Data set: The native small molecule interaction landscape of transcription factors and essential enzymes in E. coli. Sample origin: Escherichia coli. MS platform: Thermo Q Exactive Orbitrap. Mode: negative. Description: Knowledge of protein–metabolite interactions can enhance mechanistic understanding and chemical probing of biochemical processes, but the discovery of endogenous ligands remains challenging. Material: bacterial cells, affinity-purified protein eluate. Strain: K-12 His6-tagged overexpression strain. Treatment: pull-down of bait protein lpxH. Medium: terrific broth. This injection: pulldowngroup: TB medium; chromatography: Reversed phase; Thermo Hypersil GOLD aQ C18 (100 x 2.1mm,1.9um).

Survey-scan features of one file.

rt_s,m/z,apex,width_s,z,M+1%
31,272.883,1.1e6,44,-,-
31,195.905,9.7e5,48,-,-
31,196.902,2.4e5,48,-,-
55,194.945,2.5e6,6,-,-
55,152.985,1.0e6,6,-,-
55,196.894,7.8e5,5,-,-
55,135.029,3.3e5,6,-,-
55,165.076,2.4e5,13,-,-
55,239.113,2.3e5,8,-,-
55,313.150,1.7e5,7,-,-
56,142.050,1.0e7,7,1,6
56,135.893,2.4e6,8,1,5
56,176.935,1.9e6,6,-,-
56,115.002,1.9e6,7,1,5
56,133.013,1.3e6,6,-,-
56,186.076,1.2e6,7,1,9
56,197.807,1.1e6,5,-,-
56,145.049,1.0e6,6,1,7
56,197.012,8.9e5,6,-,-
56,163.060,8.1e5,6,-,-
56,177.022,7.9e5,6,-,-
56,147.029,7.7e5,7,-,-
56,179.055,7.1e5,6,-,-
56,132.945,7.0e5,5,-,-
56,223.082,6.5e5,6,-,-
56,161.044,6.3e5,8,-,-
56,159.029,6.2e5,7,-,-
56,119.034,5.9e5,6,-,-
56,174.946,5.5e5,6,-,-
56,237.097,5.4e5,6,-,-
56,163.024,5.2e5,6,-,-
56,193.071,4.8e5,7,-,-
56,129.018,4.7e5,8,-,-
56,314.905,4.6e5,5,-,-
56,173.044,4.5e5,8,-,-
56,168.065,4.2e5,8,-,-
56,191.019,3.9e5,5,-,-
56,235.082,3.9e5,6,-,-
56,177.039,3.9e5,6,-,-
56,203.055,3.8e5,7,-,-
